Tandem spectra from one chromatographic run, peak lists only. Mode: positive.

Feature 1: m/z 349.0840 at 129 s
strong (>30%): 349.085
medium (5-30%): 169.076 177.044 188.977 203.060 219.062 221.069 222.100 242.049 284.044 291.072
weak (<5%): 102.053 115.007 121.072 150.024 185.070 201.028 233.025 241.091 261.128 261.987 265.090 288.976 301.066 301.972 306.995 339.701 347.216

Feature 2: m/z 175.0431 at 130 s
strong (>30%): 175.047
medium (5-30%): 120.027 128.102 132.977 146.040 155.047 168.975 169.004
weak (<5%): 132.043 156.099 156.973

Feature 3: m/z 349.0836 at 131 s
strong (>30%): 349.082
medium (5-30%): 101.025 107.082 117.994 154.978 163.019 163.976 165.080 168.065 170.930 177.047 193.035 194.116 203.059 205.029 211.106 213.133 221.068 234.026 271.106 272.972 285.099 291.097 302.137 304.121 314.099 347.150 347.176

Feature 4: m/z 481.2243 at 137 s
strong (>30%): 481.222
medium (5-30%): 89.059 110.977 127.075 147.118 156.089 160.063 178.136 192.061 203.080 210.059 259.114 268.065 276.008 276.102 303.153 329.204 354.919 367.058 372.246 386.741 406.112 419.449 421.235 439.100 464.712 466.225 478.919

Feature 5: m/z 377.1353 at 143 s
strong (>30%): 319.136
medium (5-30%): 261.130

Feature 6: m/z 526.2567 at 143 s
strong (>30%): 84.081 89.063 131.070 137.067 151.043 163.067 196.063 255.104 257.093 265.167 294.105 296.119 327.129 331.098 342.939 343.088 350.000 369.130 388.127 389.099 390.189 427.255 439.126 445.251 465.223 487.196 509.225 524.585

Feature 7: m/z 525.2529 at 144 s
strong (>30%): 525.250
medium (5-30%): 141.056 146.069 152.067 184.091 192.146 209.125 217.121 259.089 265.070 271.106 279.100 298.117 303.052 325.995 354.022 398.115 409.054 416.012 441.135 470.208 504.071 509.223 511.175 522.201 522.245 522.913 523.226

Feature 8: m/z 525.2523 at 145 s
strong (>30%): 525.250
medium (5-30%): 127.070 145.019 162.031 171.009 173.067 192.066 224.154 233.130 239.087 275.023 319.234 325.133 328.054 329.118 345.100 361.075 383.994 385.123 394.180 424.174 425.109 426.367 436.168 445.102 463.258 508.226 510.185

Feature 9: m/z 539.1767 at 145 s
strong (>30%): 539.180
medium (5-30%): 81.034 133.984 165.039 182.085 195.066 214.097 220.100 230.026 236.096 252.125 267.115 277.132 281.134 283.977 309.157 341.997 342.092 343.145 401.738 437.233 439.246 459.672 460.213 476.759 522.233 528.175 536.193

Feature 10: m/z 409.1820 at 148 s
strong (>30%): 407.189 409.183
medium (5-30%): 349.185
weak (<5%): 350.181

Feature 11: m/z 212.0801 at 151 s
strong (>30%): 212.083
medium (5-30%): 85.065 131.027 139.052 148.054 149.014 149.934 152.057 161.061 173.057 181.063 183.076 189.060 195.097 195.119
weak (<5%): 146.039 167.041 199.046 207.051

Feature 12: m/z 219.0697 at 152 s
strong (>30%): 168.055 219.070
medium (5-30%): 113.971 126.040 134.995 139.049 146.032 148.106 156.046 159.068 161.062 164.987 165.090 170.990 177.008 177.063 181.060 190.067 212.019 217.096

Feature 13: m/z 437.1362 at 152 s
strong (>30%): 437.137
medium (5-30%): 175.064 177.044 204.010 204.047 228.082 233.064 249.873 260.972 264.124 267.285 268.965 284.097 358.105 392.943 392.995 435.193 435.218
weak (<5%): 147.116 181.035 184.091 202.049 202.853 299.150 302.128 360.182 374.874 435.072

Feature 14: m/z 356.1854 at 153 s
strong (>30%): 356.187
medium (5-30%): 280.105 285.113
weak (<5%): 89.060 130.053 208.096 211.070 224.080 226.087 234.080 238.062 240.076 240.115 241.088 242.096 249.106 250.098 255.104 258.119 259.117 264.079 266.090 279.974 283.088 286.120 296.102 311.123 354.236

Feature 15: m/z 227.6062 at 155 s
strong (>30%): 161.065 205.092
medium (5-30%): 89.057 145.018 152.060 163.029 174.070 180.063 180.101 181.039 183.077 189.045 206.091 207.055 207.082 208.057 208.093
weak (<5%): 125.037 149.062 159.013 160.039 163.057 164.033 168.011 168.106 181.102 204.872 205.067

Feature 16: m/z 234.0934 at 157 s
strong (>30%): 234.094
medium (5-30%): 126.043 148.054 161.064 174.075 183.079 196.085 205.092 212.076
weak (<5%): 89.061 129.000 138.026 143.985 145.101 149.072 151.029 152.059 160.042 161.964 164.027 177.044 181.036 189.044 192.121 199.047 199.098 203.078 215.057

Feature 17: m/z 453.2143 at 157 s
strong (>30%): 451.215
medium (5-30%): 393.209 453.217
weak (<5%): 394.210

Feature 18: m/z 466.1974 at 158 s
strong (>30%): 407.188 466.197
medium (5-30%): 349.181 408.191
weak (<5%): 463.247

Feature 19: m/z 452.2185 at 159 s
strong (>30%): 393.209 452.219
medium (5-30%): 394.215
weak (<5%): 311.125 423.206 423.667

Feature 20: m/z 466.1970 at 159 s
strong (>30%): 407.188 466.197
medium (5-30%): 349.180 408.193
weak (<5%): 315.156 350.191

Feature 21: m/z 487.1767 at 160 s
strong (>30%): 429.174 487.174
medium (5-30%): 86.060 135.071 142.944 159.086 163.100 184.057 239.087 241.086 252.035 253.106 263.151 293.120 328.977 338.174 359.079 367.438 408.129 409.504 430.169 447.094 453.235 469.210 473.242 485.015 485.103 485.145

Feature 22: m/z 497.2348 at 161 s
strong (>30%): 497.236
medium (5-30%): 495.244
weak (<5%): 89.060 119.075 128.062 140.084 148.074 219.079 233.077 236.127 238.075 241.078 250.088 272.178 296.099 331.143 344.043 347.113 348.132 374.170 407.183 409.654 438.193 449.230 463.192 466.689 494.214 495.582

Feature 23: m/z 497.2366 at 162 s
strong (>30%): 495.240
medium (5-30%): 437.234 497.237
weak (<5%): 438.236

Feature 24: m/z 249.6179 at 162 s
strong (>30%): 139.052 161.065 207.055 227.105
medium (5-30%): 101.061 103.019 118.976 129.048 138.998 145.015 151.112 152.055 157.050 163.028 174.073 175.068 179.046 181.037 183.078 188.098 189.040 196.082 205.089 206.089 217.095 233.070 241.038 241.101

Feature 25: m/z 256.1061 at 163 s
strong (>30%): 256.106
medium (5-30%): 103.039 115.006 133.088 139.056 145.018 152.058 159.079 161.065 163.020 168.048 173.131 174.073 175.070 181.055 182.060 183.078 189.041 194.049 205.087 218.101 233.059 233.096 238.145 247.100
weak (<5%): 127.097 131.087 204.917

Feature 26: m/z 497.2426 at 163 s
strong (>30%): 495.241
medium (5-30%): 437.235 497.241
weak (<5%): 438.239

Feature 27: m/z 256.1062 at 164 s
strong (>30%): 205.093 256.105
medium (5-30%): 78.949 110.071 123.080 139.043 146.019 159.078 161.061 163.031 168.054 174.071 178.162 182.065 182.859 183.010 187.028 191.075 191.106 211.115 215.048 217.046 225.088 227.103 233.066 233.895 249.053 252.079

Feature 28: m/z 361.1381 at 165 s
strong (>30%): 273.121 283.107 301.118 361.138
medium (5-30%): 164.068 171.097 178.088 185.110 199.087 200.094 212.091 213.099 227.117 228.088 241.098 241.137 242.099 255.109 256.051 271.107 272.104 274.123 284.113 285.025 299.123 314.741 333.148 343.131

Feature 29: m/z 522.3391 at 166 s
strong (>30%): 89.059 133.085 503.306 520.333
medium (5-30%): 177.111 221.137 504.310 505.310
weak (<5%): 87.044 131.068 134.089 178.114 265.164 309.190 415.254 459.279 522.337

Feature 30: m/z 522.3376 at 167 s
strong (>30%): 89.059 133.085 503.306 520.332
medium (5-30%): 177.111 221.137 504.310 522.338
weak (<5%): 87.043 134.088 265.163 309.191 415.254 459.280 505.311

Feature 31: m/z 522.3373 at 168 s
strong (>30%): 89.059 133.085 503.306 520.333
medium (5-30%): 177.111 221.137 504.310 522.340
weak (<5%): 87.044 90.061 131.070 134.089 178.116 265.165 283.175 309.190 415.251 459.281 505.313

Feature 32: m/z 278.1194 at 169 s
strong (>30%): 278.121
medium (5-30%): 114.972 139.024 139.074 145.103 146.028 147.036 157.112 159.036 161.064 163.034 181.035 181.061 183.078 184.074 188.078 205.016 205.090 212.071 223.145 225.082 227.102 233.068 233.129 238.045 246.126 251.077 257.089

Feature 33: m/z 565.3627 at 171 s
strong (>30%): 89.059 133.085 547.333 565.361
medium (5-30%): 177.111 221.137 548.335 549.337
weak (<5%): 87.044 90.063 131.070 134.089 178.114 265.165 309.190

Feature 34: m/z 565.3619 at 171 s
strong (>30%): 89.059 133.085 547.332 565.361
medium (5-30%): 177.111 221.138 548.335 549.340
weak (<5%): 87.043 134.090 265.162 309.189 353.216 503.305

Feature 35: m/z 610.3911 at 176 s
strong (>30%): 591.359 608.386
medium (5-30%): 89.060 133.085 177.111 592.362 610.391
weak (<5%): 87.043 221.137 593.365

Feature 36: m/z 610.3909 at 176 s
strong (>30%): 591.359 608.386
medium (5-30%): 89.059 133.085 177.112 592.362 610.392
weak (<5%): 87.043 221.138 593.362

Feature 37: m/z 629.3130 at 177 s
strong (>30%): 627.320 629.317
medium (5-30%): 569.321
weak (<5%): 570.321 626.284 627.243

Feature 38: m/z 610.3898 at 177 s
strong (>30%): 591.359 608.386
medium (5-30%): 89.060 133.085 177.111 592.362 610.390
weak (<5%): 221.138 593.364

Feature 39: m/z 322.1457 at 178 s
strong (>30%): 322.146
medium (5-30%): 132.044 133.032 137.036 145.015 146.042 159.050 164.071 168.054 177.060 178.116 181.059 182.080 195.090 196.061 196.085 203.072 204.068 205.090 218.094 221.073 223.143 251.083 259.108 269.116 305.123 313.173 320.171

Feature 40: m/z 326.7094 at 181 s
strong (>30%): 89.060 133.085 177.112
medium (5-30%): 80.056 102.068 124.080 134.090 146.094 155.098 164.103 166.090 168.054 178.117 188.102 199.126 221.138 239.150 265.168 283.172 318.196
weak (<5%): 87.044 90.062 186.116 195.119 271.168 274.183 311.152 318.699

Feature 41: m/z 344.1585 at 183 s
strong (>30%): 344.160
medium (5-30%): 89.060 103.038 103.074 109.097 126.039 126.056 155.099 166.090 186.122 187.098 187.990 191.096 199.122 202.040 207.053 215.072 221.072 224.070 232.137 233.067 249.112 294.085 301.143 302.671 325.040 336.678 337.082

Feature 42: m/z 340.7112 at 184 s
strong (>30%): 89.059 133.085 177.112
medium (5-30%): 80.055 90.062 102.068 111.074 124.081 131.071 134.088 146.093 155.098 199.124 221.138
weak (<5%): 87.043 107.069 142.088 168.102 175.094 243.155 283.170 327.199

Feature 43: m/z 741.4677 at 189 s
strong (>30%): 89.059 133.085 723.438 741.469
medium (5-30%): 87.042 177.112 221.137 724.441
weak (<5%): 90.063 107.070 117.091 131.070 134.089 159.099 175.096 178.115 353.216 397.240 725.447

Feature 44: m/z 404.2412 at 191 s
strong (>30%): 89.059 133.085 166.089 188.103 395.228
medium (5-30%): 90.063 134.089 144.076 155.098 177.111 178.113 210.116 221.136 232.130 254.142 276.156 298.173 384.738 385.240 393.251 395.729 396.230
weak (<5%): 80.054 87.045 207.054 277.091 283.176 381.196

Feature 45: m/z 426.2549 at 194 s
strong (>30%): 89.059 133.085 166.089 177.111 417.240
medium (5-30%): 87.043 90.061 134.089 144.077 155.099 178.114 188.102 210.116 221.137 232.129 233.068 254.142 265.162 276.156 406.749 407.252 415.264 417.741 418.242
weak (<5%): 189.044 199.124 251.081 406.252

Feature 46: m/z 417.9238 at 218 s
strong (>30%): 80.054 89.059 102.068 124.080 133.085 155.099 177.112
medium (5-30%): 87.045 90.064 111.071 117.089 146.094 164.102 168.104 199.127 221.138
weak (<5%): 107.070 131.070 134.088 147.096 175.097 178.117 247.113 265.163 371.220

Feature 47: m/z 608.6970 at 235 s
strong (>30%): 89.058 133.084 177.109 199.122 221.135
medium (5-30%): 80.053 87.043 102.066 117.089 124.079 131.068 134.087 146.092 155.097 168.104 175.093 178.112 190.117 243.148 265.161 309.186 605.372
weak (<5%): 166.088 180.099 219.118 303.165 353.212 605.707

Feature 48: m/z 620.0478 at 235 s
strong (>30%): 89.058 133.084 177.109 221.136
medium (5-30%): 80.054 87.043 102.066 117.089 124.079 131.067 134.086 144.075 146.092 155.097 166.088 168.104 175.094 188.100 199.122 210.113 232.127 243.148 254.140 265.161 295.688
weak (<5%): 178.111 309.186 353.211

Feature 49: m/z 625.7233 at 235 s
strong (>30%): 89.058 133.084 177.109 221.135
medium (5-30%): 80.054 87.043 102.066 117.089 124.079 131.068 134.087 144.075 146.092 155.097 166.088 168.104 175.093 188.101 199.122 243.148 265.161 309.185 620.048 620.384 620.720 621.700 622.028 625.724

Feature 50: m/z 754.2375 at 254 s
strong (>30%): 89.063 133.090 177.118 221.146
medium (5-30%): 80.057 87.047 102.071 117.095 124.085 131.074 134.093 146.099 155.104 168.112 175.102 178.121 190.126 199.132 212.140 219.130 243.160 265.174 287.188 309.201 353.229
weak (<5%): 113.063 234.154 397.257

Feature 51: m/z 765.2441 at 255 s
strong (>30%): 89.063 133.090 177.118 221.146
medium (5-30%): 80.057 87.047 102.071 117.095 124.085 131.074 134.094 146.099 155.104 168.113 175.102 190.127 199.132 212.141 243.160 265.174 309.202 353.229
weak (<5%): 113.064 161.123 178.121 219.130 287.188 397.257

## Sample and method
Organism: Homo sapiens
Mass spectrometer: maXis impact HD
Method: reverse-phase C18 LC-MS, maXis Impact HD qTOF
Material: stool (fecal swab)
Extract: 90% ethanol-water
Project: American Gut Phase 1 - Metabolomics
Tags: human, stool, fecal, metabolome
